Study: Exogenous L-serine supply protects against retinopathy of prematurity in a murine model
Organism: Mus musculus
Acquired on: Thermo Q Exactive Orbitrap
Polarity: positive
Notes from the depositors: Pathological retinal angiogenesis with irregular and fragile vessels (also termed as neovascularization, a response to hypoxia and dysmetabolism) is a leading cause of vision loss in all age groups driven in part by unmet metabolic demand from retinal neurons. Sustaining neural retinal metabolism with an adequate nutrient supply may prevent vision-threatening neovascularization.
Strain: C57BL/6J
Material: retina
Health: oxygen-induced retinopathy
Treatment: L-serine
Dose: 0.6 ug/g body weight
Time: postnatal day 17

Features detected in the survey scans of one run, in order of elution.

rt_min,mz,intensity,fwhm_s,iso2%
12.47,343.053,1.5e5,7,-
12.47,176.961,1.5e5,19,-
12.47,136.039,9.7e4,7,-
12.47,130.159,8.5e4,278,-
12.47,245.076,6.0e4,7,-
12.47,332.155,5.7e4,10,-
12.47,148.092,4.2e4,7,-
12.47,195.076,3.8e4,6,-
12.47,157.060,3.5e4,10,-
12.47,223.044,2.5e4,12,-
12.50,287.086,3.1e5,9,-
12.50,190.118,2.7e5,10,-
12.50,158.044,1.5e5,10,-
12.50,263.086,1.5e5,9,-
12.50,269.076,1.4e5,9,-
12.50,241.081,1.3e5,7,-
12.50,173.092,1.1e5,9,-
12.50,631.169,8.7e4,9,-
12.50,139.123,4.4e4,22,-
12.50,188.037,4.3e4,16,-
12.50,140.010,4.1e4,14,-
12.50,436.166,3.8e4,6,-
12.50,132.964,2.9e4,18,-
12.50,138.055,2.7e4,14,-
12.52,87.044,2.6e5,13,-
12.52,145.985,1.3e5,30,-
12.52,82.066,1.1e5,9,-
12.52,190.107,7.4e4,25,-
12.52,127.086,4.8e4,13,-
12.52,304.160,4.4e4,6,-
12.52,131.081,4.1e4,12,-
12.52,574.818,3.6e4,10,-
12.52,139.018,3.0e4,22,-
12.52,115.095,2.5e4,22,-
12.55,86.097,1.9e5,16,-
12.55,284.294,6.7e4,26,-
12.55,342.112,6.5e4,7,-
12.55,149.023,6.0e4,25,-
12.55,256.959,5.5e4,8,-
12.55,259.266,4.2e4,8,-
12.55,506.097,3.8e4,10,-
12.55,258.409,3.4e4,7,-
12.55,197.988,3.0e4,17,-
12.55,171.076,2.8e4,12,-
12.55,118.065,2.6e4,13,-
12.58,259.106,3.0e5,12,-
12.58,336.086,2.8e5,10,-
12.58,98.984,2.8e5,8,-
12.58,280.091,2.5e5,10,-
12.58,362.082,1.1e5,8,-
12.58,277.138,7.9e4,11,-
12.58,284.105,7.5e4,8,-
12.58,130.097,7.4e4,10,-
12.58,191.066,6.5e4,7,-
12.58,360.122,6.3e4,8,-
12.58,515.212,5.9e4,5,-
12.58,240.099,5.6e4,8,-
12.58,177.099,4.8e4,10,-
12.58,266.122,4.0e4,10,-
12.58,128.071,3.9e4,9,-
12.58,257.808,3.4e4,12,-
12.58,329.004,3.0e4,18,-
12.58,132.022,2.6e4,10,-
12.60,264.118,5.1e4,5,-
12.60,74.072,3.3e4,11,-
12.62,105.954,5.6e4,47,-
12.62,260.171,3.8e4,5,-
12.64,147.114,1.3e5,11,-
12.64,134.044,5.8e4,23,-
12.64,88.461,4.4e4,29,-
12.64,115.123,3.3e4,29,-
12.64,250.987,2.7e4,17,-
12.67,164.084,1.1e5,14,-
12.67,386.046,6.3e4,8,-
12.69,93.045,2.0e5,12,-
12.69,95.061,1.6e5,32,-
12.69,89.068,7.1e4,15,-
12.69,334.123,5.0e4,5,-
12.69,111.068,4.2e4,16,-
12.69,279.581,3.2e4,7,-
12.71,278.124,1.0e5,12,-
12.71,78.359,7.6e4,19,-
12.71,73.063,4.0e4,11,-
12.71,67.462,3.7e4,14,-
12.73,157.073,1.3e5,11,-
12.73,86.046,1.0e5,7,-
12.73,405.160,9.0e4,7,-
12.73,79.043,7.4e4,10,-
12.73,69.893,7.2e4,11,-
12.73,117.076,3.7e4,13,-
12.75,145.602,1.3e5,15,-
12.75,156.041,1.2e5,17,-
12.75,72.081,1.0e5,30,-
12.75,84.689,9.0e4,11,-
12.75,79.042,8.5e4,12,-
12.75,462.161,7.5e4,13,-
12.75,76.028,6.6e4,12,-
12.75,84.081,6.1e4,14,-
12.75,78.360,5.9e4,15,-
12.75,684.104,5.5e4,11,-
